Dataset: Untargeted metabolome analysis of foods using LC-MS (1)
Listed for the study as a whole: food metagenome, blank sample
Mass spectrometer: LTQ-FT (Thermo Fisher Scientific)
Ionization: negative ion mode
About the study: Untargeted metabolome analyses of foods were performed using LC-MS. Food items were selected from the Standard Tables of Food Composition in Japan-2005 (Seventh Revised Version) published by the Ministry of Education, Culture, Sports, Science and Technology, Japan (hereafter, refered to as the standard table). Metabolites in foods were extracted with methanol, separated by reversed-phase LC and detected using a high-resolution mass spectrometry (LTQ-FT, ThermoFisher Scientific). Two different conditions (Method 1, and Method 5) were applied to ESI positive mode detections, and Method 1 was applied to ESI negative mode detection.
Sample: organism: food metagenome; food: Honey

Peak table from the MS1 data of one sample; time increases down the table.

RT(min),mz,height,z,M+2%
56.70,587.227,2.1e4,1,20
56.70,581.177,2.0e4,1,-
56.70,627.181,1.9e4,1,18
56.70,517.715,1.4e4,-,-
56.70,844.297,1.3e4,-,-
56.70,563.829,1.1e4,-,-
56.70,673.217,1.1e4,-,-
56.70,846.383,9.8e3,1,-
56.70,562.069,9.0e3,-,-
56.70,625.147,8.5e3,1,91
56.70,911.330,7.3e3,1,-
56.70,853.299,7.2e3,1,46
56.70,560.756,6.8e3,-,-
56.70,813.369,6.4e3,-,-
56.70,575.044,6.3e3,-,-
56.70,580.169,6.2e3,-,-
56.74,829.333,2.1e4,1,-
56.74,613.793,1.7e4,-,-
56.74,690.514,1.6e4,-,-
56.74,743.187,1.2e4,1,-
56.74,789.154,1.2e4,-,-
56.74,552.416,1.1e4,-,-
56.74,760.228,9.2e3,1,-
56.74,675.744,9.0e3,-,-
56.74,424.939,7.9e3,-,-
56.74,519.208,7.2e3,2,-
56.74,520.710,6.4e3,-,-
56.74,460.349,6.4e3,-,-
56.77,327.215,1.9e4,1,-
56.77,613.825,1.1e4,-,-
56.77,789.184,8.9e3,-,-
56.77,363.051,6.4e3,-,-
56.77,305.086,6.4e3,-,-
56.81,1348.903,6.4e3,-,-
56.85,225.060,1.8e4,1,-
56.85,552.422,9.4e3,-,-
56.85,424.944,7.2e3,-,-
56.88,394.589,8.6e3,-,-
57.09,179.055,1.7e4,-,-
57.22,411.181,1.3e4,1,-
57.26,559.269,1.3e4,1,-
57.39,225.060,1.9e4,-,-
57.39,690.533,6.0e3,-,-
57.48,285.038,1.0e4,1,-
57.48,331.043,8.9e3,1,-
57.61,690.510,8.5e3,-,-
57.69,301.033,4.2e4,1,-
57.74,582.253,4.6e4,1,7
57.74,690.524,7.9e3,-,-
57.74,613.798,7.5e3,-,-
57.82,613.790,8.4e3,-,-
57.82,846.382,7.5e3,1,-
57.82,341.106,6.6e3,-,-
57.82,789.152,6.4e3,-,-
57.86,613.806,6.6e3,-,-
57.90,219.138,3.7e4,1,-
57.90,527.259,1.6e4,1,-
57.94,605.237,1.9e4,1,-
57.98,690.515,7.2e3,-,-
58.03,263.127,3.4e4,1,-
58.11,690.536,7.1e3,-,-
58.11,613.817,6.9e3,-,-
58.24,315.049,1.1e4,1,-
58.33,179.055,1.7e4,-,-
58.37,370.104,1.1e4,-,-
58.72,225.060,1.5e4,-,-
58.72,690.515,6.1e3,-,-
58.72,613.797,6.0e3,-,-
58.89,263.127,6.4e3,-,-
58.93,341.106,7.0e3,-,-
58.98,225.060,1.5e4,-,-
59.02,179.055,1.5e4,-,-
59.20,561.284,2.1e4,1,4
59.37,327.215,7.4e3,1,-
59.55,179.055,1.5e4,1,-
59.60,179.055,9.9e3,1,-
59.77,370.104,9.6e3,-,-
60.00,225.060,1.4e4,-,-
60.08,179.055,1.3e4,-,-
60.13,549.337,8.0e3,1,-
60.13,845.439,6.0e3,1,-
60.26,179.055,1.4e4,-,-
60.35,575.300,9.0e3,1,-
60.44,519.327,3.8e4,1,3
60.44,225.060,1.5e4,1,-
60.48,702.372,6.8e3,1,-
60.48,738.347,6.5e3,1,29
60.52,713.364,3.2e4,1,10
60.52,263.127,1.1e4,1,-
60.61,449.271,7.6e3,1,-
60.61,613.789,6.1e3,-,-
60.65,443.188,8.2e3,-,-
60.83,370.104,9.4e3,1,-
60.96,329.231,1.5e4,1,-
61.00,179.055,1.4e4,-,-
61.00,690.519,6.0e3,-,-
61.04,265.143,2.8e4,-,-
61.17,265.143,3.4e4,1,-
61.17,607.253,8.6e3,1,-
61.17,690.491,6.0e3,-,-
61.53,331.246,2.4e4,1,-
61.53,657.324,1.1e4,1,-
61.70,179.055,1.3e4,1,-
61.93,271.059,9.2e3,-,-
62.06,271.059,1.4e4,1,-
62.73,369.189,1.4e4,1,-
62.86,695.390,1.7e4,1,11
62.91,269.044,1.3e4,-,-
62.95,301.200,1.3e4,1,-
63.27,225.060,1.0e4,-,-
63.31,489.208,2.6e4,1,3
63.44,315.049,1.4e4,1,-
63.44,370.104,8.8e3,-,-
63.53,179.055,1.1e4,-,-
63.58,503.332,2.3e4,1,-
63.58,683.390,1.9e4,1,8
63.71,301.069,1.4e4,1,-
63.76,179.055,1.1e4,-,-
63.76,225.060,8.7e3,1,-
63.80,517.311,2.7e4,1,5
63.80,697.369,1.7e4,1,10
64.06,331.246,8.6e3,1,-
64.15,179.055,1.0e4,-,-
64.28,299.054,1.2e4,1,-
64.55,341.106,6.7e3,1,-
64.60,315.049,2.2e4,1,-
64.69,179.055,1.1e4,-,-
64.82,550.186,8.0e3,1,-
64.87,179.055,1.0e4,-,-
64.87,287.221,8.2e3,1,-
64.96,371.204,9.7e3,1,-
65.00,225.060,6.7e3,-,-
65.10,341.106,6.9e3,-,-
65.10,911.484,6.2e3,1,16
65.14,957.486,9.1e3,1,14
65.23,179.055,1.1e4,-,-
65.28,225.060,8.9e3,-,-
65.46,370.104,8.3e3,-,-
65.60,371.204,3.2e4,1,-
65.64,987.497,6.9e3,1,-
65.78,681.375,9.2e3,1,-
65.78,501.316,6.4e3,1,-
65.87,225.060,8.3e3,1,-
65.91,179.055,1.0e4,-,-
65.96,280.981,1.0e4,-,-
66.28,225.060,8.1e3,-,-
66.28,341.106,7.1e3,-,-
66.41,275.167,7.5e3,-,-
66.55,383.204,1.8e4,1,-
66.59,225.060,7.7e3,1,-
66.77,179.055,9.2e3,-,-
67.00,179.055,8.3e3,-,-
67.14,515.295,9.2e3,1,-
67.18,695.354,7.6e3,1,11
67.27,370.104,7.2e3,-,-
67.50,339.215,1.5e4,1,-
67.50,295.226,1.4e4,1,-
67.50,321.205,1.0e4,1,-
67.82,179.055,9.2e3,-,-
67.86,341.106,6.4e3,-,-
67.95,517.202,2.2e4,1,-
67.95,507.173,1.1e4,1,27
67.95,534.192,8.7e3,1,-
67.95,225.060,8.0e3,-,-
68.00,179.055,9.3e3,-,-
68.23,370.104,7.0e3,1,-
68.27,322.200,6.1e3,1,-
68.36,225.060,6.5e3,-,-
68.46,179.055,8.1e3,-,-
68.78,225.060,7.4e3,-,-
68.96,685.355,1.5e4,1,6
68.96,225.060,7.4e3,-,-
68.96,341.106,6.9e3,-,-
68.96,370.104,6.7e3,-,-
69.06,179.055,9.4e3,-,-
69.06,385.220,9.1e3,1,-
69.15,517.311,1.0e4,1,-
69.29,365.194,6.4e3,1,-
69.38,370.104,7.1e3,-,-
69.61,385.220,2.3e4,1,-
69.65,299.148,2.1e4,1,-
69.65,179.055,7.4e3,-,-
70.21,515.186,1.2e4,1,-
70.25,527.259,7.2e3,1,-
70.39,179.055,7.7e3,-,-
70.62,397.219,3.4e4,1,2
70.62,289.182,9.4e3,1,-
70.62,370.104,6.9e3,-,-
71.41,179.055,8.4e3,-,-
71.78,341.106,6.6e3,-,-
71.82,565.316,6.2e3,1,-
71.92,179.055,6.9e3,-,-
72.20,730.415,7.3e3,1,30
72.71,287.221,1.5e4,1,-
72.71,179.055,6.9e3,1,-
72.80,252.073,2.6e4,-,-
73.01,690.512,1.6e4,-,-
73.01,789.150,1.2e4,-,-
73.01,552.411,7.9e3,-,-
73.01,394.584,7.3e3,-,-
73.01,424.935,7.0e3,-,-
73.05,341.106,8.0e3,-,-
73.05,671.961,7.5e3,-,-
73.05,1343.869,6.6e3,-,-
73.05,1348.902,6.4e3,-,-
73.09,399.235,2.6e4,1,-
73.09,690.495,2.0e4,-,-
73.09,613.774,2.0e4,-,-
73.09,330.977,1.6e4,-,-
73.09,562.069,1.5e4,-,-
73.09,789.134,1.5e4,-,-
73.09,677.014,1.3e4,-,-
73.09,552.400,1.3e4,-,-
73.09,251.072,1.2e4,-,-
73.09,561.193,1.2e4,-,-
73.09,297.074,1.0e4,-,-
73.09,920.646,8.1e3,-,-
73.09,502.186,6.9e3,-,-
73.09,483.068,6.1e3,-,-
73.09,845.068,6.0e3,-,-
73.12,964.815,1.8e4,-,-
73.12,962.237,1.6e4,-,-
73.12,562.948,1.6e4,-,-
73.12,750.198,1.5e4,-,-
73.12,251.066,1.5e4,-,-
73.12,613.787,1.4e4,-,-
73.12,519.208,1.4e4,-,-
73.12,747.085,1.3e4,-,-
73.12,748.638,1.2e4,-,-
73.12,424.929,1.1e4,-,-
73.12,610.566,1.0e4,-,-
73.12,1380.941,9.6e3,-,-
73.12,394.579,8.4e3,-,-
73.12,460.340,7.1e3,-,-
73.12,1104.771,7.0e3,-,-
73.12,751.763,6.9e3,-,-
73.12,613.687,6.9e3,-,-
73.12,482.098,6.0e3,-,-
73.16,612.643,1.5e4,-,-
73.16,517.715,1.4e4,-,-
73.16,1124.101,1.4e4,-,-
73.16,967.407,1.4e4,-,-
73.16,1120.603,1.4e4,-,-
73.16,959.673,1.3e4,-,-
73.16,675.744,1.3e4,-,-
73.16,560.320,1.2e4,-,-
73.16,1127.621,1.1e4,-,-
73.16,516.972,1.1e4,-,-
73.16,1122.350,1.1e4,-,-
73.16,552.416,1.0e4,-,-
73.16,673.217,1.0e4,-,-
73.16,563.829,1.0e4,-,-
73.16,1125.858,8.5e3,-,-
73.16,483.717,7.2e3,-,-
73.16,424.942,7.1e3,-,-
73.16,518.461,6.8e3,-,-
73.16,394.590,6.6e3,-,-
73.16,479.850,6.5e3,-,-
73.16,603.067,6.1e3,-,-
73.19,614.734,1.8e4,-,-
73.19,690.482,1.5e4,-,-
73.19,552.392,1.0e4,-,-
73.19,394.569,9.4e3,-,-
73.19,424.919,9.3e3,-,-
73.19,481.132,8.1e3,-,-
73.19,839.161,8.1e3,-,-
73.19,287.046,8.0e3,-,-
73.19,1058.199,6.8e3,-,-
73.19,560.756,6.3e3,-,-
73.19,518.834,6.2e3,-,-
73.23,854.129,4.0e4,1,17
73.23,843.090,2.0e4,1,23
73.23,846.061,1.0e4,1,-
73.23,615.785,7.4e3,-,-
73.23,562.508,6.4e3,-,-
73.23,966.109,6.0e3,-,-
73.27,424.924,1.1e4,-,-
73.27,394.574,9.3e3,-,-
73.27,839.451,7.8e3,1,-
73.27,502.178,6.9e3,-,-
73.31,1380.922,8.8e3,-,-
73.38,690.469,1.1e4,-,-
73.38,613.755,1.0e4,-,-
73.38,789.102,8.3e3,-,-
73.38,552.380,6.4e3,-,-
73.38,394.562,6.1e3,-,-
73.63,355.246,1.1e4,1,-
73.63,311.257,1.0e4,1,-
73.63,179.055,6.3e3,-,-
73.77,449.250,9.3e3,1,-
73.95,251.070,4.6e4,-,-
73.95,341.106,6.2e3,-,-
73.99,411.235,8.2e3,1,-
74.17,251.070,3.3e4,-,-
74.17,311.220,8.5e3,1,-
74.17,370.104,6.3e3,-,-
74.35,313.163,3.6e4,1,-
74.35,269.174,7.2e3,1,-
74.76,303.197,1.1e4,1,-
74.86,411.235,8.8e3,1,-
75.37,397.219,8.0e3,1,-
75.89,241.143,7.3e3,1,-
76.08,667.396,6.4e3,1,-
76.22,239.128,7.0e3,1,-
78.25,487.337,7.5e3,1,-
78.30,667.396,3.1e4,1,7
78.81,351.178,1.5e4,1,-
78.90,327.179,4.1e4,1,2
78.90,283.189,9.4e3,1,-
78.90,239.200,8.6e3,1,-
79.04,317.213,9.2e3,1,-
79.13,339.179,1.1e4,1,-
80.14,380.973,2.5e4,1,-
80.18,930.561,8.7e3,1,19
80.18,444.968,7.9e3,1,-
80.18,391.155,7.4e3,1,-
82.37,285.205,7.5e3,1,-
82.85,565.295,6.7e3,1,-
83.09,667.396,2.2e4,1,9
83.09,487.338,6.9e3,1,-
83.43,341.194,1.0e4,1,-
83.48,309.205,1.1e4,1,-
83.48,291.195,7.5e3,1,-
83.52,353.194,4.3e4,1,1
83.52,265.216,1.1e4,1,-
85.50,311.220,3.3e4,1,1
86.96,367.209,6.1e3,1,-
87.06,494.964,8.2e3,1,-
87.26,430.969,3.6e4,1,-
87.74,305.210,1.4e4,1,-
87.79,279.231,2.2e4,1,-
87.79,323.220,2.0e4,1,-
87.84,267.231,1.6e4,1,-
87.88,311.220,1.7e4,1,-
87.88,293.210,9.4e3,1,-
88.83,581.326,1.3e4,1,6
90.24,369.101,1.7e4,-,-
90.24,583.341,8.3e3,1,-
90.24,331.246,6.9e3,1,-
90.49,369.101,1.7e4,-,-
91.04,337.236,1.6e4,1,-
91.09,293.247,1.9e4,1,-
91.09,319.225,1.2e4,1,-
91.43,359.259,7.5e3,1,-
91.73,369.225,7.5e3,1,-
92.04,307.226,1.2e4,1,-
92.09,325.236,1.9e4,1,-
92.09,281.247,1.7e4,1,-
92.24,381.225,7.7e3,1,-
92.90,369.101,1.2e4,-,-
93.05,271.226,6.7e3,-,-
93.72,369.101,1.3e4,-,-
94.09,271.226,6.9e3,-,-
94.40,480.965,4.5e4,1,-
94.45,307.262,9.9e3,1,-
94.45,351.251,8.9e3,1,-
94.50,544.960,1.1e4,-,-
95.01,369.101,9.6e3,-,-
95.06,271.226,8.4e3,-,-
95.22,271.226,8.3e3,-,-
95.32,503.156,1.1e4,-,-
95.69,395.240,1.5e4,1,-
95.79,271.226,1.0e4,-,-
96.07,321.241,4.0e4,1,2
96.07,311.257,9.9e3,1,-
96.45,369.101,7.5e3,-,-
96.97,271.226,3.2e4,-,-
97.28,369.101,6.3e3,-,-
97.55,409.256,1.4e4,1,-
97.55,377.083,6.7e3,-,-
97.70,613.336,7.8e3,1,5
98.29,407.262,9.1e3,-,-
98.56,377.083,6.8e3,-,-
99.13,619.413,1.2e4,1,7
99.49,607.257,6.6e3,1,6
99.70,397.256,2.1e4,1,-
99.85,439.281,9.7e3,1,-
100.19,297.151,8.0e3,-,-
100.24,369.101,1.4e4,-,-
100.28,311.167,1.7e4,-,-
100.28,719.192,6.2e3,-,-
100.37,369.101,1.5e4,1,-
100.37,341.106,1.3e4,-,-
100.37,387.111,1.0e4,-,-
100.37,454.270,6.4e3,-,-
100.41,377.083,3.0e4,1,28
100.41,271.226,1.6e4,1,-
100.41,549.161,1.2e4,-,-
100.41,539.133,1.0e4,1,-
100.41,443.220,9.5e3,1,36
100.55,454.270,6.1e3,-,-
100.59,379.080,9.0e3,-,-
100.59,285.242,8.6e3,-,-
100.59,455.334,7.5e3,1,-
100.72,454.270,6.2e3,-,-
100.76,311.167,2.0e4,-,-
100.76,429.241,1.1e4,1,-
100.76,467.228,9.5e3,1,-
100.76,339.198,6.9e3,-,-
100.76,323.096,6.5e3,-,-
